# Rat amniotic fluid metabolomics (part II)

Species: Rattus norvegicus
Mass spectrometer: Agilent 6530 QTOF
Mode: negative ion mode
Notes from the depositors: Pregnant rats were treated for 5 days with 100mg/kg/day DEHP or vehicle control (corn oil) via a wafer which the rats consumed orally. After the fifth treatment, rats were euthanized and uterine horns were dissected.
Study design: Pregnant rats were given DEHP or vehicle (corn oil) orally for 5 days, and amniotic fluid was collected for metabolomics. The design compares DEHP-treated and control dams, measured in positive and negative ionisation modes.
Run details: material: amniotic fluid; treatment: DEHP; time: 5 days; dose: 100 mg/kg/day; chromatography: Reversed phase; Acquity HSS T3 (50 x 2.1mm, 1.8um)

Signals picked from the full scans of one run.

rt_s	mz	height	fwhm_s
146	221.057	9.7e2	8
146	218.048	9.4e2	9
147	445.120	5.2e3	10
147	429.075	4.2e3	9
147	293.054	3.4e3	9
147	471.075	3.0e3	9
147	257.078	2.2e3	6
147	487.096	2.1e3	10
147	246.109	2.0e3	4
147	295.042	1.9e3	11
147	474.073	1.3e3	9
147	591.151	1.2e3	8
147	321.039	1.0e3	7
147	719.238	2.5e3	8
147	303.082	2.5e3	6
147	261.061	2.3e3	6
147	267.097	1.7e3	4
147	725.254	1.2e3	8
147	285.017	1.1e3	8
147	906.299	1.0e3	8
147	72.010	9.9e2	7
148	710.225	4.9e3	8
148	606.177	2.0e3	8
148	345.992	1.4e3	8
148	781.208	9.8e2	8
148	191.014	4.3e3	6
148	470.079	3.4e3	8
148	420.045	2.2e3	9
148	787.224	1.6e3	8
148	554.165	1.4e3	8
148	668.150	1.4e3	10
148	482.091	1.2e3	11
148	430.079	1.2e3	7
148	145.057	1.1e3	22
148	270.042	1.1e3	5
149	600.164	5.2e3	8
149	589.154	2.4e3	8
149	210.075	2.1e3	7
149	428.070	1.7e3	9
149	472.074	1.5e3	10
149	355.148	1.3e3	8
149	207.051	1.2e3	38
149	225.057	1.2e3	9
149	397.123	1.1e3	7
149	191.082	1.0e3	7
149	109.029	9.8e2	4
149	376.040	9.5e2	8
149	481.090	4.0e3	10
149	129.020	3.9e3	13
149	533.179	2.6e3	8
149	409.090	1.8e3	6
149	465.069	1.1e3	9
149	345.134	1.0e3	5
149	477.077	9.7e2	10
150	224.028	5.1e3	11
150	223.034	1.7e3	11
150	616.140	1.2e3	8
150	296.099	3.3e3	4
150	235.072	3.0e3	10
150	446.145	1.5e3	8
151	332.078	2.2e3	8
151	461.177	2.0e3	4
151	310.001	1.4e3	2
151	286.003	1.1e3	11
151	218.995	1.0e3	6
151	290.017	2.5e3	10
151	237.067	1.6e3	11
152	362.017	2.8e3	5
152	206.996	1.4e3	7
152	338.051	1.0e3	5
152	141.015	1.4e3	5
153	161.045	4.3e3	13
153	327.092	1.2e3	9
153	368.033	1.1e3	8
154	317.066	1.4e3	15
154	597.183	1.2e3	4
154	207.933	1.0e3	5
155	295.047	1.3e3	4
155	201.037	1.2e3	8
155	225.059	9.3e2	6
155	226.919	1.3e3	5
156	186.929	1.1e3	17
156	145.930	9.8e2	31
157	219.078	1.3e3	10
157	218.986	1.1e3	3
158	164.937	3.9e3	29
158	157.012	3.3e3	30
159	226.918	1.2e3	21
160	191.016	2.0e3	10
160	178.978	1.2e3	12
161	357.085	9.8e2	4
162	232.918	1.2e3	9
162	242.943	3.8e3	33
162	188.057	1.3e3	8
163	248.963	1.6e3	12
163	208.965	1.1e3	4
164	225.085	2.5e3	7
165	310.932	1.4e3	26
165	190.927	1.2e3	35
165	281.085	9.8e2	7
165	359.146	1.4e3	4
165	355.075	1.0e3	12
166	191.019	2.0e3	33
166	131.035	1.6e3	8
167	232.916	1.1e3	4
168	294.085	1.1e3	4
168	284.056	3.5e3	4
168	286.053	1.2e3	4
168	310.110	1.2e3	6
168	179.051	1.1e3	4
169	161.049	1.5e3	6
169	96.965	2.6e3	7
169	233.021	1.3e3	11
169	207.930	1.1e3	30
170	102.957	1.9e3	29
170	225.079	1.4e3	4
170	166.926	1.3e3	33
170	197.023	1.2e3	20
171	178.975	1.5e3	22
171	304.914	1.1e3	23
172	207.933	1.0e3	12
172	215.034	2.8e3	10
172	201.038	1.1e3	10
173	146.982	2.6e3	28
173	180.972	2.6e3	34
173	232.915	1.4e3	4
174	185.043	3.7e3	12
174	229.069	1.4e3	7
174	96.964	1.6e3	5
174	161.078	1.3e3	13
174	247.013	1.3e3	7
174	253.032	9.2e2	4
175	148.980	1.1e3	8
176	218.981	1.4e3	27
176	201.035	1.3e3	6
176	199.021	1.8e3	6
176	232.919	1.2e3	10
176	217.032	1.2e3	12
177	248.962	1.7e3	26
177	209.053	1.1e3	4
178	179.053	9.7e2	10
178	232.923	1.2e3	3
179	304.916	9.6e2	5
179	281.107	4.4e3	5
179	240.979	1.3e3	4
180	87.046	1.6e3	10
181	358.148	1.6e3	4
182	414.085	2.4e3	5
183	346.046	1.0e3	6
183	422.065	1.4e3	22
183	355.080	1.0e3	21
184	330.116	4.7e3	8
184	225.086	2.5e3	5
187	370.043	1.1e3	21
187	308.084	1.2e3	7
187	340.034	1.1e3	8
188	346.040	1.2e3	16
188	527.181	4.9e3	6
189	344.973	1.5e3	8
189	529.109	1.4e3	9
189	752.224	1.3e3	5
189	345.974	2.7e3	14
189	254.222	1.6e3	11
190	589.153	2.2e3	14
190	332.096	2.0e3	16
190	343.976	3.8e3	14
191	302.058	2.7e3	20
191	217.018	1.5e3	9
191	288.091	1.4e3	19
191	416.049	2.8e3	20
191	306.993	9.5e2	5
192	344.046	2.6e3	22
192	307.998	1.1e3	18
192	277.066	2.6e3	18
192	595.162	1.5e3	16
194	164.934	1.2e3	6
194	406.023	1.1e3	21
195	340.037	1.3e3	14
195	346.106	1.0e3	8
196	527.110	3.9e3	6
196	286.242	1.3e3	20
196	344.970	2.4e3	4
196	993.321	1.5e3	5
196	475.170	1.3e3	5
196	768.262	1.2e3	12
197	490.125	3.4e3	4
197	146.082	3.4e3	11
197	342.970	3.3e3	3
197	710.244	2.8e3	5
197	579.139	2.8e3	15
197	941.380	2.3e3	4
197	306.991	2.2e3	4
197	491.132	2.2e3	5
197	511.138	2.2e3	14
197	481.178	2.1e3	6
197	758.247	2.0e3	13
197	378.945	1.9e3	3
197	762.258	1.9e3	13
197	380.943	1.6e3	4
197	526.103	1.5e3	4
